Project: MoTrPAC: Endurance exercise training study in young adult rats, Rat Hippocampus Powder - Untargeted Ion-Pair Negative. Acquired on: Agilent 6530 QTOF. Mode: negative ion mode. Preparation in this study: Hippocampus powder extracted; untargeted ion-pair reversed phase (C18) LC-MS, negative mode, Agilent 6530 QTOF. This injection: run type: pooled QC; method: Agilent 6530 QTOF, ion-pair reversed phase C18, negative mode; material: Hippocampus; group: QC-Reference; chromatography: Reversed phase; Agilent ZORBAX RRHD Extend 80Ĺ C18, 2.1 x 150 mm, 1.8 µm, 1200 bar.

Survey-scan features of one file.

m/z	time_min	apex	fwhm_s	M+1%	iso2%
867.416	16.08	1.5e3	4	-	-
785.413	16.08	1.5e3	6	-	-
587.523	16.08	1.5e3	6	-	-
439.139	16.08	1.3e3	6	-	-
506.422	16.08	1.0e3	7	-	-
864.445	16.08	8.2e2	4	-	-
542.515	16.08	8.0e2	5	-	-
612.345	16.10	2.3e3	4	-	-
592.170	16.10	2.0e3	8	-	-
703.411	16.10	1.9e3	7	-	-
674.173	16.10	1.6e3	7	-	-
750.225	16.10	1.1e3	6	106	-
724.693	16.10	1.1e3	6	-	-
1001.841	16.10	9.7e2	7	-	-
663.506	16.10	8.0e2	5	-	-
611.368	16.11	2.7e3	6	-	-
608.394	16.11	2.2e3	7	62	-
528.474	16.11	1.3e3	5	-	-
609.485	16.13	2.1e3	5	62	-
723.475	16.13	2.0e3	3	-	-
854.626	16.15	2.4e3	7	74	-
971.593	16.15	2.0e3	9	-	-
945.712	16.15	1.4e3	3	-	-
939.603	16.15	9.1e2	5	-	-
669.456	16.16	2.4e3	9	-	-
691.263	16.16	2.1e3	9	-	-
452.208	16.16	2.0e3	11	-	-
621.158	16.16	1.4e3	11	-	-
1190.853	16.16	1.2e3	6	73	-
1056.574	16.16	8.9e2	9	-	-
951.883	16.16	8.8e2	12	-	-
531.236	16.18	3.1e3	10	25	-
694.238	16.18	3.0e3	9	37	-
1021.743	16.18	2.0e3	5	80	-
1108.849	16.18	1.8e3	7	76	-
802.483	16.18	1.5e3	6	-	-
498.246	16.18	1.4e3	7	-	-
916.473	16.18	1.4e3	6	-	-
1138.704	16.18	1.2e3	7	73	-
706.136	16.18	1.2e3	8	-	-
732.453	16.18	1.2e3	6	-	-
968.616	16.18	1.2e3	6	-	-
682.424	16.18	1.0e3	6	-	-
1024.720	16.18	9.3e2	4	-	-
431.240	16.18	9.2e2	8	-	-
779.214	16.18	8.6e2	7	-	-
776.582	16.18	8.2e2	18	-	-
830.629	16.18	8.1e2	7	-	-
1053.730	16.20	3.4e3	6	76	-
1056.705	16.20	2.5e3	7	59	33
697.213	16.20	2.1e3	9	37	-
1193.960	16.20	1.9e3	5	76	34
703.161	16.20	1.8e3	9	-	-
799.511	16.20	1.6e3	5	48	-
513.175	16.20	1.6e3	5	-	-
919.447	16.20	1.5e3	8	76	-
621.558	16.20	1.2e3	6	62	-
1027.855	16.20	1.2e3	11	-	-
424.191	16.20	1.1e3	8	-	-
381.173	16.20	1.0e3	5	-	-
1135.733	16.20	8.9e2	4	-	-
755.443	16.21	3.4e3	9	52	-
837.444	16.21	3.1e3	9	59	-
974.706	16.21	2.9e3	7	62	-
831.495	16.21	2.1e3	6	65	-
700.187	16.21	1.9e3	10	-	-
754.673	16.21	1.9e3	6	61	-
1027.860	16.21	1.3e3	7	99	43
532.437	16.21	1.3e3	8	-	-
679.445	16.21	1.2e3	5	-	-
349.236	16.21	1.2e3	11	-	-
571.507	16.21	9.2e2	8	-	-
561.358	16.21	8.9e2	29	-	-
618.184	16.23	3.3e3	9	20	-
536.182	16.23	3.1e3	10	-	-
922.424	16.23	1.6e3	8	63	-
535.411	16.23	1.5e3	8	-	-
464.162	16.23	1.5e3	8	-	-
761.415	16.23	1.3e3	4	-	-
788.141	16.23	1.2e3	8	-	-
1141.682	16.23	9.8e2	8	-	-
776.242	16.23	9.1e2	7	-	-
873.118	16.23	8.4e2	8	-	-
1007.399	16.23	7.8e2	8	-	-
818.628	16.25	1.7e3	7	51	-
840.420	16.25	1.3e3	5	-	-
782.189	16.25	1.0e3	8	-	-
949.881	16.26	2.1e3	11	60	-
576.375	16.26	1.3e3	32	-	-
850.553	16.26	8.0e2	8	-	-
551.505	16.28	1.3e3	6	-	-
1144.134	16.28	1.1e3	6	49	-
601.378	16.28	8.7e2	10	-	-
804.226	16.30	3.2e3	6	-	-
719.249	16.30	3.0e3	6	38	-
974.179	16.30	2.6e3	5	37	-
889.203	16.30	2.3e3	7	42	-
1059.154	16.30	1.8e3	7	33	-
631.295	16.30	1.7e3	7	-	-
768.551	16.30	1.4e3	6	-	-
495.299	16.30	1.2e3	14	-	-
628.320	16.30	1.2e3	10	41	-
354.226	16.31	2.6e3	7	-	-
849.540	16.31	1.3e3	8	-	-
1124.209	16.31	9.8e2	11	-	-
1051.517	16.31	8.1e2	10	-	-
573.487	16.33	2.4e3	6	44	-
433.255	16.33	2.0e3	5	-	-
492.320	16.33	1.6e3	17	-	-
391.288	16.33	1.1e3	12	-	-
557.321	16.33	1.0e3	25	-	-
593.370	16.33	9.9e2	5	-	-
736.056	16.33	9.4e2	54	-	-
351.251	16.35	3.1e3	8	-	-
396.146	16.35	1.9e3	11	-	-
566.381	16.35	1.1e3	11	-	-
723.962	16.35	9.4e2	21	-	-
495.140	16.35	8.8e2	16	-	-
494.298	16.36	2.2e3	10	-	-
569.355	16.36	1.6e3	10	-	-
490.336	16.36	1.1e3	6	-	-
1174.955	16.36	8.4e2	18	-	-
489.347	16.38	9.3e2	8	-	-
1165.927	16.38	7.9e2	28	-	-
641.226	16.40	9.1e2	7	-	-
793.593	16.40	8.3e2	13	-	-
496.315	16.41	1.1e3	6	-	-
825.603	16.41	8.8e2	17	-	-
637.519	16.43	3.3e3	6	47	-
556.249	16.43	2.0e3	6	-	-
443.247	16.43	2.0e3	8	39	-
477.220	16.43	1.9e3	8	40	-
467.287	16.43	1.8e3	8	-	-
553.273	16.43	1.7e3	4	-	-
805.570	16.43	1.4e3	7	-	-
913.587	16.43	1.4e3	7	-	-
615.535	16.43	1.4e3	4	-	-
506.244	16.43	1.2e3	6	-	-
559.222	16.43	1.1e3	6	-	-
357.279	16.43	1.1e3	12	-	-
939.277	16.43	9.6e2	18	-	-
719.523	16.43	9.4e2	8	-	-
562.196	16.43	9.0e2	7	-	-
1066.932	16.43	8.8e2	32	-	-
975.898	16.43	8.3e2	6	-	-
854.302	16.43	8.2e2	17	-	-
611.504	16.43	8.0e2	5	-	-
386.327	16.45	1.2e3	7	-	-
684.347	16.45	1.1e3	9	-	-
651.080	16.45	9.6e2	15	-	-
1024.256	16.45	8.6e2	8	-	-
638.252	16.45	8.6e2	5	-	-
769.323	16.45	8.6e2	8	-	-
722.502	16.45	8.5e2	8	-	-
726.936	16.45	8.2e2	24	-	-
316.921	16.46	1.9e3	52	-	-
468.289	16.46	9.9e2	8	-	-
433.255	16.48	2.4e3	6	-	-
599.504	16.48	1.1e3	11	-	-
518.234	16.50	1.1e3	4	-	-
910.994	16.50	8.6e2	22	-	-
919.022	16.50	8.1e2	24	-	-
580.116	16.51	9.5e2	32	-	-
478.330	16.51	9.4e2	8	-	-
799.764	16.51	8.3e2	27	-	-
920.025	16.51	8.1e2	25	-	-
351.252	16.53	3.4e3	8	-	-
352.252	16.53	1.7e3	7	-	-
937.581	16.53	1.6e3	6	66	-
515.258	16.53	8.8e2	6	-	-
436.230	16.55	2.0e3	10	-	-
481.124	16.55	1.2e3	28	-	-
496.304	16.55	8.7e2	6	-	-
1122.996	16.56	1.8e3	41	-	-
653.457	16.56	1.2e3	13	-	-
566.101	16.56	1.1e3	35	-	-
1039.232	16.56	9.3e2	35	-	-
825.613	16.56	9.3e2	12	-	-
896.979	16.56	9.1e2	26	-	-
851.541	16.58	1.5e3	19	47	-
843.583	16.58	1.4e3	7	-	-
748.487	16.58	1.3e3	12	61	-
716.457	16.58	1.0e3	16	-	-
768.925	16.58	9.4e2	44	-	-
1054.699	16.58	8.3e2	39	-	-
931.529	16.60	9.6e2	6	-	-
765.951	16.60	9.0e2	42	-	-
665.094	16.60	8.6e2	30	-	-
571.373	16.61	2.4e3	8	37	-
459.328	16.61	2.0e3	9	-	-
569.399	16.61	1.1e3	6	-	-
767.559	16.61	1.0e3	21	-	-
590.393	16.61	9.8e2	21	-	-
835.048	16.61	9.4e2	24	-	-
480.928	16.61	8.7e2	25	-	-
647.906	16.61	8.3e2	28	-	-
568.398	16.63	1.4e3	10	-	-
572.315	16.63	1.0e3	17	-	-
998.746	16.63	9.3e2	55	-	-
562.930	16.63	8.9e2	44	-	-
995.970	16.63	8.0e2	31	-	-
380.242	16.65	2.1e3	8	-	-
495.304	16.65	1.6e3	19	-	-
377.267	16.65	1.6e3	7	-	-
410.162	16.65	1.5e3	57	-	-
793.534	16.65	1.0e3	13	75	-
496.310	16.65	1.0e3	10	-	-
885.601	16.65	1.0e3	15	-	-
812.000	16.65	8.9e2	27	-	-
747.610	16.65	8.2e2	18	-	-
459.269	16.66	1.1e3	6	-	-
885.557	16.66	9.3e2	8	-	-
1038.018	16.68	2.2e3	29	-	-
494.329	16.68	1.4e3	23	-	-
718.012	16.68	1.1e3	30	-	-
884.741	16.68	9.7e2	6	-	-
307.997	16.68	8.6e2	28	-	-
901.558	16.68	8.6e2	16	-	-
280.160	16.68	8.6e2	7	-	-
767.517	16.68	8.1e2	21	-	-
850.542	16.70	1.8e3	24	-	-
686.921	16.70	1.3e3	7	-	-
339.302	16.70	9.2e2	14	-	-
644.934	16.70	9.1e2	42	-	-
419.240	16.70	8.6e2	29	-	-
934.513	16.71	2.8e3	37	-	-
544.281	16.71	2.1e3	72	-	-
870.566	16.71	1.3e3	15	-	-
492.327	16.71	1.0e3	10	-	-
819.636	16.73	9.4e2	6	-	-
744.597	16.75	8.4e2	11	-	-
976.246	16.78	3.3e3	7	37	-
1061.225	16.78	3.1e3	6	48	-
718.340	16.78	2.5e3	6	32	-
1146.200	16.78	2.2e3	8	53	-
763.573	16.78	1.9e3	12	-	-
735.554	16.78	1.3e3	6	-	-
545.281	16.78	1.3e3	21	-	-
1103.723	16.78	1.2e3	5	-	-
655.342	16.78	1.2e3	6	-	-
723.961	16.78	9.6e2	17	-	-
722.509	16.78	8.9e2	19	-	-
734.505	16.78	8.0e2	8	-	-
604.918	16.78	7.9e2	36	-	-
868.569	16.80	2.7e3	15	-	-
847.572	16.80	2.4e3	22	56	-
636.010	16.80	1.8e3	43	-	-
333.279	16.80	1.6e3	13	-	-
601.944	16.80	1.2e3	43	-	-
715.364	16.80	1.1e3	5	-	-
795.553	16.80	9.8e2	42	-	-
742.652	16.80	8.7e2	25	-	-
352.245	16.80	8.4e2	8	-	-
791.516	16.80	8.1e2	10	-	-
392.976	16.81	1.5e3	40	-	-
824.603	16.81	1.4e3	16	-	-
654.589	16.83	8.5e2	7	-	-
815.550	16.85	1.1e3	18	-	-
662.353	16.86	3.0e3	8	42	-
747.331	16.86	1.6e3	6	57	-
659.378	16.86	1.5e3	8	-	-
888.638	16.86	1.4e3	25	-	-
557.320	16.86	1.0e3	7	-	-
874.590	16.86	9.7e2	18	-	-
898.584	16.86	8.2e2	6	-	-
928.544	16.86	7.9e2	9	-	-
832.307	16.88	1.6e3	8	-	-
760.001	16.88	9.2e2	35	-	-
1002.260	16.88	8.9e2	8	-	-
979.594	16.90	1.0e3	7	-	-
930.545	16.90	8.4e2	19	-	-
542.308	16.90	8.1e2	14	-	-
715.042	16.90	7.9e2	8	-	-
766.561	16.91	2.4e3	40	-	-
610.409	16.91	2.0e3	9	-	-
484.277	16.91	1.5e3	12	-	-
414.329	16.91	1.1e3	10	-	-
875.556	16.91	9.8e2	4	74	-
711.618	16.91	8.7e2	15	-	-
627.552	16.91	8.4e2	15	-	-
613.383	16.93	2.8e3	8	-	-
793.572	16.93	1.5e3	15	-	-
611.412	16.93	1.4e3	7	-	-
738.530	16.93	1.4e3	14	-	-
904.527	16.93	1.2e3	28	-	-
803.607	16.93	1.1e3	30	-	-
832.565	16.93	1.0e3	20	-	-
897.623	16.93	8.5e2	11	-	-
972.553	16.95	1.0e3	6	-	-
956.640	16.95	1.0e3	25	-	-
758.559	16.95	9.5e2	10	-	-
650.884	16.95	8.4e2	9	-	-
463.289	16.96	1.6e3	9	-	-
749.548	16.96	9.5e2	14	-	-
803.622	16.96	9.2e2	14	-	-
1030.547	16.96	8.4e2	14	-	-
377.190	16.98	1.6e3	30	-	-
782.545	16.98	1.1e3	19	-	-
558.301	16.98	8.7e2	7	-	-
836.636	16.98	7.8e2	6	-	-
985.832	17.00	2.6e3	11	64	-
359.296	17.00	1.9e3	5	-	-
705.178	17.00	1.3e3	9	-	-
618.228	17.00	8.8e2	8	-	-
561.487	17.01	1.6e3	8	37	-
286.274	17.01	1.1e3	5	-	-
957.800	17.03	2.1e3	10	72	-
759.476	17.03	2.0e3	8	-	-
1011.859	17.03	1.8e3	12	74	49
696.255	17.03	1.8e3	9	-	-
838.505	17.03	1.7e3	6	-	-
836.543	17.03	1.4e3	5	-	-
980.751	17.03	1.3e3	4	-	-
534.453	17.03	9.8e2	7	-	-
848.561	17.03	9.6e2	7	-	-
442.389	17.03	9.2e2	9	-	-
913.608	17.03	8.8e2	6	-	-
750.546	17.03	8.5e2	17	-	-
566.103	17.03	8.3e2	13	-	-
611.277	17.05	3.2e3	8	29	-
465.176	17.05	3.2e3	8	26	47
538.197	17.05	2.5e3	11	24	-
620.200	17.05	2.5e3	9	41	-
841.480	17.05	2.3e3	6	45	-
977.773	17.05	2.1e3	6	83	-
699.229	17.05	1.8e3	9	-	-
623.573	17.05	1.4e3	10	-	-
758.532	17.05	1.4e3	21	-	-
1108.848	17.05	1.2e3	13	85	-
537.427	17.05	1.2e3	8	-	-
744.610	17.05	1.1e3	13	-	-
705.584	17.05	1.1e3	11	-	-
1040.823	17.05	1.0e3	9	-	-
790.154	17.05	1.0e3	6	-	-
713.625	17.05	9.8e2	8	-	-
1080.820	17.06	2.8e3	9	83	44
702.205	17.06	2.0e3	8	-	-
545.283	17.06	1.1e3	13	-	-
539.504	17.06	1.1e3	9	-	-
923.481	17.06	1.1e3	7	-	-
741.218	17.06	9.1e2	6	-	-
351.252	17.06	9.1e2	6	-	-
878.562	17.06	8.7e2	26	-	-
568.316	17.06	8.4e2	34	-	-
931.537	17.08	1.1e3	15	-	-
623.176	17.08	8.9e2	9	-	-
697.536	17.09	3.3e3	7	56	-
700.512	17.09	2.9e3	7	-	-
605.405	17.09	2.7e3	7	30	-
983.818	17.09	1.4e3	14	59	-
734.621	17.09	1.1e3	27	-	-
955.589	17.09	1.1e3	5	-	-
928.548	17.09	1.0e3	11	-	-
957.634	17.09	8.7e2	12	-	-
922.792	17.09	8.5e2	4	-	-
793.586	17.11	1.8e3	10	-	-
794.563	17.11	9.6e2	8	-	-
897.634	17.11	8.5e2	17	-	-
558.265	17.13	2.7e3	9	39	-
817.578	17.13	1.7e3	37	-	-
637.291	17.13	1.6e3	8	-	-
640.267	17.13	1.4e3	7	-	-
758.542	17.13	1.3e3	8	-	-
779.542	17.13	1.3e3	6	-	-
564.348	17.13	1.3e3	6	-	-
564.212	17.13	1.2e3	6	-	-
646.217	17.13	8.1e2	5	-	-
726.526	17.14	2.6e3	7	-	-
1055.889	17.14	2.3e3	7	77	-
561.238	17.14	2.3e3	8	-	-
1106.836	17.14	1.8e3	12	75	-
723.552	17.14	1.8e3	7	-	-
643.240	17.14	1.4e3	8	-	-
555.291	17.16	2.7e3	6	34	-
957.617	17.16	1.9e3	7	-	-
928.533	17.16	1.6e3	7	-	-
639.576	17.16	1.2e3	10	59	-
898.594	17.16	1.1e3	8	-	-
1110.868	17.16	1.1e3	9	-	-
754.510	17.16	1.1e3	6	-	-
956.627	17.16	1.0e3	12	-	-
722.270	17.16	8.4e2	6	-	-
1030.503	17.18	1.7e3	30	-	-
946.558	17.18	1.4e3	16	-	-
742.645	17.18	9.6e2	12	-	-
496.320	17.18	8.4e2	6	-	-
780.544	17.19	1.3e3	6	-	-
339.302	17.19	8.1e2	16	-	-
548.266	17.19	8.0e2	6	-	-
803.621	17.21	9.8e2	8	-	-
714.629	17.21	8.3e2	20	-	-
801.989	17.21	8.0e2	9	-	-
844.572	17.23	3.3e3	16	-	-
590.445	17.23	2.4e3	8	50	-
446.332	17.23	2.0e3	7	-	-
969.579	17.23	1.2e3	12	-	-
791.358	17.23	8.7e2	8	-	-
963.576	17.23	7.9e2	9	-	-
763.542	17.24	3.4e3	11	-	-
706.378	17.24	1.5e3	6	-	-
